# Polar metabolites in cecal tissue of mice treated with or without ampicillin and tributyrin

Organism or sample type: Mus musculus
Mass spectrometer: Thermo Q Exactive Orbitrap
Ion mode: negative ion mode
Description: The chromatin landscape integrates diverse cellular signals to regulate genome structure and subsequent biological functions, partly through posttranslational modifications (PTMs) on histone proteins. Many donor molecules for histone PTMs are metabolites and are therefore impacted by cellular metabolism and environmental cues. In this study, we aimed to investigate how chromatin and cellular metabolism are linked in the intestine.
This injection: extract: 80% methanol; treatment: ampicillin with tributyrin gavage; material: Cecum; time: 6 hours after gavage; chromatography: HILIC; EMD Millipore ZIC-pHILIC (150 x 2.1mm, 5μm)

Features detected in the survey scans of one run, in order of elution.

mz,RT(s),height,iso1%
445.107,837,1.5e5,11
529.158,837,1.2e5,20
771.064,837,1.1e5,17
665.173,837,1.0e5,28
459.099,837,1.0e5,17
539.105,837,9.7e4,24
459.115,837,6.7e4,23
787.036,837,5.3e4,18
461.073,837,4.8e4,27
57.034,838,4.6e5,-
112.988,838,3.7e5,-
313.056,838,3.6e5,-
290.088,838,3.4e5,-
294.993,838,2.5e5,-
228.009,838,2.4e5,-
206.031,838,2.4e5,-
196.000,838,1.9e5,-
326.065,838,1.7e5,-
161.009,838,1.7e5,-
129.039,838,1.6e5,-
73.029,838,1.5e5,-
154.869,838,1.4e5,-
115.004,838,1.4e5,-
321.082,838,1.2e5,-
206.082,838,1.2e5,-
144.006,838,8.5e4,-
171.078,838,8.3e4,-
174.964,838,7.2e4,-
170.046,838,5.5e4,-
159.066,838,5.5e4,-
538.145,838,9.2e4,-
508.112,838,8.3e4,-
613.051,838,8.2e4,31
584.113,838,7.6e4,23
499.148,838,6.4e4,20
501.194,838,6.0e4,20
305.045,840,4.4e5,15
210.983,840,3.2e5,-
132.868,840,2.3e5,-
121.030,840,2.3e5,-
152.872,840,2.2e5,-
72.993,840,2.0e5,-
181.039,840,1.5e5,-
192.051,840,1.2e5,-
134.865,840,8.1e4,-
100.004,840,6.1e4,-
468.140,840,2.0e5,18
555.138,840,1.2e5,18
134.895,842,4.1e5,-
146.018,842,1.4e5,-
254.034,842,9.5e4,-
346.007,842,9.4e4,-
190.054,842,8.5e4,-
252.062,842,5.8e4,-
124.097,842,5.0e4,-
811.589,842,4.3e4,-
72.995,844,4.4e5,-
401.130,844,1.9e5,-
348.087,844,1.6e5,-
433.113,844,8.2e4,-
112.999,844,5.1e4,-
111.947,846,8.6e4,-
624.066,846,4.6e5,16
874.096,846,3.9e5,32
572.080,846,3.1e5,18
543.042,846,1.0e5,13
668.057,846,5.4e4,18
109.041,848,3.3e5,-
83.025,848,2.6e5,-
146.059,848,1.9e5,-
110.036,848,1.6e5,-
81.953,848,1.4e5,-
270.076,848,1.2e5,-
106.981,848,7.6e4,-
559.169,848,1.1e5,21
793.072,848,4.8e4,21
124.052,849,2.8e5,-
125.035,849,1.5e5,-
413.134,849,1.1e5,-
127.015,849,1.1e5,-
191.995,849,7.6e4,-
123.918,849,5.2e4,-
158.082,849,5.0e4,-
250.020,849,4.9e4,-
124.044,849,4.4e4,-
465.128,850,4.2e4,-
63.962,851,6.6e4,-
128.054,851,5.1e4,-
112.052,855,4.6e5,-
399.095,855,7.7e4,-
138.987,855,4.8e4,-
84.009,857,3.6e5,-
369.084,857,8.7e4,-
493.047,857,5.8e4,20
72.995,859,1.5e5,-
230.013,859,6.7e4,-
116.047,859,4.5e4,-
135.971,859,4.4e4,-
521.034,859,1.5e5,15
771.064,859,1.0e5,21
537.008,859,7.9e4,13
646.050,859,7.0e4,18
787.037,859,4.8e4,25
316.034,861,1.5e5,-
389.072,861,8.0e4,-
339.074,861,5.9e4,-
365.053,861,4.8e4,-
271.004,863,2.6e5,-
269.014,863,1.9e5,-
327.087,863,1.5e5,-
286.978,863,8.7e4,-
191.037,863,6.5e4,-
239.140,863,6.2e4,-
268.018,863,5.3e4,-
314.019,863,4.7e4,-
184.061,863,4.4e4,-
114.056,863,4.3e4,-
263.060,863,4.2e4,-
464.108,863,6.0e4,13
275.088,865,9.8e4,-
206.031,865,7.6e4,-
59.014,867,2.4e5,-
114.020,867,1.8e5,-
245.078,867,1.4e5,-
254.015,867,1.3e5,-
231.099,867,1.1e5,-
205.035,867,6.9e4,-
205.072,867,6.8e4,-
278.043,867,6.2e4,-
175.061,867,4.6e4,-
164.984,867,4.6e4,-
236.005,867,4.6e4,-
525.035,867,3.3e5,23
111.009,869,4.3e5,-
121.030,869,2.0e5,9
105.019,869,9.6e4,-
112.023,869,9.2e4,-
95.025,869,8.9e4,-
144.006,869,8.9e4,-
199.034,869,8.5e4,-
256.086,869,8.0e4,-
161.009,869,7.6e4,-
264.109,869,7.0e4,-
237.062,869,5.8e4,-
170.997,869,5.7e4,-
323.073,869,5.3e4,-
174.012,869,5.1e4,-
209.067,869,4.7e4,-
305.063,869,4.6e4,-
217.016,869,4.4e4,-
273.029,870,7.2e4,-
161.057,870,5.8e4,-
179.997,870,5.2e4,-
180.067,872,4.9e4,-
262.057,874,4.2e5,-
377.002,874,4.8e4,-
125.900,874,4.3e4,-
503.120,875,1.1e5,18
299.025,876,4.5e5,8
298.028,876,1.0e5,-
108.042,876,6.1e4,-
245.093,876,5.4e4,-
787.117,877,1.3e5,29
509.094,877,5.3e4,21
730.091,877,5.1e4,21
221.047,878,2.0e5,-
387.078,878,4.8e4,-
466.101,878,2.9e5,20
545.153,878,2.7e5,20
544.156,878,6.0e4,-
511.055,878,4.9e4,28
537.168,878,4.3e4,21
398.099,880,3.2e5,-
395.064,880,1.6e5,17
240.045,880,1.4e5,-
235.022,880,1.2e5,-
391.109,880,7.0e4,23
413.074,880,6.9e4,-
394.067,880,4.6e4,-
503.069,880,3.7e5,18
502.073,880,1.9e5,-
556.165,880,1.6e5,20
858.161,880,7.3e4,38
547.170,880,6.9e4,22
688.099,880,6.4e4,23
465.104,880,6.4e4,-
496.146,880,5.0e4,-
566.050,880,4.9e4,17
308.079,882,1.9e5,10
108.042,882,1.7e5,-
220.051,882,4.5e4,-
158.046,882,4.3e4,-
542.114,882,2.3e5,-
497.143,882,1.8e5,20
550.100,882,1.7e5,16
508.155,882,1.4e5,16
619.190,882,1.4e5,26
519.157,882,5.4e4,21
707.206,882,5.3e4,26
563.183,882,5.0e4,24
